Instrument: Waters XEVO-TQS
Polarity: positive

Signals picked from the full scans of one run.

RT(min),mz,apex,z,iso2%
5.54,269.778,4.2e7,-,-
5.56,270.162,3.2e7,-,-
5.57,798.703,1.7e7,-,-
5.75,358.761,2.1e7,-,-
5.75,358.825,2.0e7,-,-
5.75,358.953,2.0e7,-,-
5.80,178.550,2.2e7,-,-
5.80,833.202,1.7e7,-,-
5.82,358.441,2.0e7,-,-
5.82,358.890,2.0e7,-,-
5.84,799.087,1.7e7,-,-
5.86,267.410,2.0e7,-,-
5.86,356.713,1.7e7,-,-
5.89,356.841,1.8e7,-,-
5.96,358.633,2.1e7,-,-
6.03,267.794,5.0e7,-,-
6.09,686.243,1.7e7,-,-
6.12,267.474,3.1e7,-,-
6.12,270.226,2.6e7,-,-
6.12,269.394,1.9e7,-,-
6.14,269.650,3.6e7,-,-
6.19,269.842,3.8e7,-,-
6.21,269.906,3.9e7,-,-
6.21,178.870,3.8e7,-,-
6.21,269.586,3.5e7,-,-
6.31,268.050,5.0e7,-,-
6.31,267.666,4.0e7,-,-
6.33,760.811,1.7e7,-,-
6.35,358.569,2.0e7,-,-
6.37,267.538,3.4e7,-,-
6.40,798.639,1.7e7,-,-
6.42,267.986,5.0e7,-,-
6.44,267.922,4.9e7,-,-
6.44,267.858,4.8e7,-,-
6.46,798.575,1.9e7,-,-
6.51,269.970,4.1e7,-,-
6.51,759.723,2.4e7,-,-
6.51,798.831,1.8e7,-,-
6.53,358.313,1.7e7,-,-
6.53,799.023,1.7e7,-,-
6.54,267.730,4.6e7,-,-
6.54,760.171,2.5e7,-,-
6.54,759.659,2.4e7,-,-
6.58,179.318,2.6e7,-,-
6.60,760.235,2.2e7,-,-
6.61,760.043,2.6e7,-,-
6.63,798.767,1.7e7,-,-
6.65,269.714,3.8e7,-,-
6.67,269.458,2.7e7,-,-
6.67,759.403,2.6e7,-,-
6.67,759.275,2.4e7,-,-
6.69,269.522,3.1e7,-,-
6.69,760.363,2.1e7,-,-
6.69,760.299,2.0e7,-,-
6.70,267.602,3.6e7,-,-
6.72,760.427,1.8e7,-,-
6.76,757.419,2.2e7,-,-
6.79,270.034,3.8e7,-,-
6.79,270.290,1.9e7,-,-
6.88,759.979,2.7e7,-,-
6.88,759.467,2.3e7,-,-
6.91,270.098,3.7e7,-,-
6.97,178.998,4.3e7,-,-
7.04,178.742,3.3e7,-,-
7.09,179.126,4.2e7,-,-
7.09,180.791,2.4e7,-,-
7.11,179.062,4.1e7,-,-
7.11,179.190,3.7e7,-,-
7.11,178.934,3.7e7,-,-
7.11,179.254,3.7e7,-,-
7.11,178.806,3.6e7,-,-
7.11,180.983,2.4e7,-,-
7.11,180.855,2.3e7,-,-
7.13,162.033,1.9e7,-,-
7.13,181.303,1.7e7,-,-
7.23,139.881,2.7e7,-,-
7.23,140.137,2.5e7,-,-
7.23,162.097,2.0e7,-,-
7.25,161.841,2.0e7,-,-
7.27,178.678,3.2e7,-,-
7.27,181.111,2.4e7,-,-
7.27,180.919,2.4e7,-,-
7.27,181.175,2.3e7,-,-
7.27,181.239,2.1e7,-,-
7.28,178.614,2.8e7,-,-
7.28,180.727,2.1e7,-,-
7.30,139.945,2.7e7,-,-
7.30,161.969,2.1e7,-,-
7.30,180.663,1.9e7,-,-
7.30,140.265,1.9e7,-,-
7.32,751.018,1.7e7,-,-
7.34,161.777,2.0e7,-,-
7.36,139.817,2.7e7,-,-
7.36,139.689,2.0e7,-,-
7.36,180.599,1.9e7,-,-
7.39,140.009,2.4e7,-,-
7.39,140.201,2.4e7,-,-
7.43,250.573,2.8e7,-,-
7.43,250.445,2.0e7,-,-
7.44,181.047,2.5e7,-,-
7.46,162.161,2.0e7,-,-
7.46,161.713,2.0e7,-,-
7.48,140.073,2.5e7,-,-
7.48,341.925,2.0e7,-,-
7.50,139.753,2.4e7,-,-
7.50,251.213,2.2e7,-,-
7.50,341.797,2.1e7,-,-
7.50,341.477,1.8e7,-,-
7.50,139.625,1.8e7,-,-
7.50,341.541,1.8e7,-,-
7.50,342.053,1.8e7,-,-
7.51,341.669,2.1e7,-,-
7.58,341.989,1.9e7,-,-
7.60,253.005,3.5e7,-,-
7.60,252.813,2.9e7,-,-
7.60,252.621,2.8e7,-,-
7.60,253.069,2.8e7,-,-
7.60,577.940,1.8e7,-,-
7.62,251.085,3.0e7,-,-
7.62,250.701,3.0e7,-,-
7.62,250.637,2.8e7,-,-
7.62,252.557,2.5e7,-,-
7.62,490.117,1.7e7,-,-
7.64,250.829,3.3e7,-,-
7.64,250.765,3.2e7,-,-
7.64,251.021,3.1e7,-,-
7.64,490.181,1.8e7,-,-
7.66,622.042,1.7e7,-,-
7.67,252.941,3.3e7,-,-
7.69,253.197,2.0e7,-,-
7.69,490.053,1.8e7,-,-
7.71,250.957,3.4e7,-,-
7.71,252.749,3.2e7,-,-
7.71,252.685,3.0e7,-,-
7.71,252.877,2.9e7,-,-
7.71,251.149,2.8e7,-,-
7.71,578.196,2.1e7,-,-
7.71,252.429,1.9e7,-,-
7.73,622.106,1.8e7,-,-
7.73,621.850,1.7e7,-,-
7.76,150.125,2.0e7,-,-
7.76,622.170,1.9e7,-,-
7.76,622.234,1.8e7,-,-
7.76,149.996,1.8e7,-,-
7.76,666.208,1.7e7,-,-
7.80,252.493,2.3e7,-,-
7.80,489.989,1.7e7,-,-
7.81,250.893,3.4e7,-,-
7.81,118.049,2.0e7,-,-
7.81,118.241,1.9e7,-,-
7.81,118.113,1.9e7,-,-
7.81,118.305,1.8e7,-,-
7.81,117.921,1.7e7,-,-
7.83,117.985,2.2e7,-,-
7.85,490.245,1.8e7,-,-
7.88,253.133,2.8e7,-,-
7.94,250.509,2.4e7,-,-
7.94,181.175,1.9e7,-,-
7.97,118.177,1.9e7,-,-
7.99,578.132,2.0e7,-,-
8.04,533.837,1.7e7,-,-
8.06,534.285,1.8e7,-,-
8.06,578.388,1.7e7,-,-
8.08,578.068,1.9e7,-,-
8.08,534.029,1.9e7,-,-
8.10,578.004,1.8e7,-,-
8.10,622.298,1.8e7,-,-
8.13,180.983,1.9e7,-,-
8.13,181.047,1.9e7,-,-
8.15,534.221,1.9e7,-,-
8.17,534.349,1.9e7,-,-
8.17,534.413,1.7e7,-,-
8.18,578.324,1.9e7,-,-
8.18,622.362,1.8e7,-,-
8.18,621.978,1.7e7,-,-
8.20,180.727,1.7e7,-,-
8.22,578.260,1.9e7,-,-
8.26,181.111,1.9e7,-,-
8.33,179.062,3.0e7,-,-
8.33,178.806,3.0e7,-,-
8.33,179.126,2.9e7,-,-
8.33,178.742,2.8e7,-,-
8.33,533.965,2.0e7,-,-
8.33,490.373,1.8e7,-,-
8.33,180.855,1.7e7,-,-
8.33,180.919,1.7e7,-,-
8.36,578.452,1.8e7,-,-
8.40,179.190,2.8e7,-,-
8.41,577.812,1.7e7,-,-
8.43,534.157,1.9e7,-,-
8.45,179.254,2.4e7,-,-
8.45,180.791,1.7e7,-,-
8.47,178.998,3.0e7,-,-
8.47,178.870,2.7e7,-,-
8.47,161.905,2.1e7,-,-
8.47,161.649,1.7e7,-,-
8.66,533.901,1.7e7,-,-
8.71,534.093,1.8e7,-,-
8.71,577.876,1.7e7,-,-
8.93,150.189,1.7e7,-,-
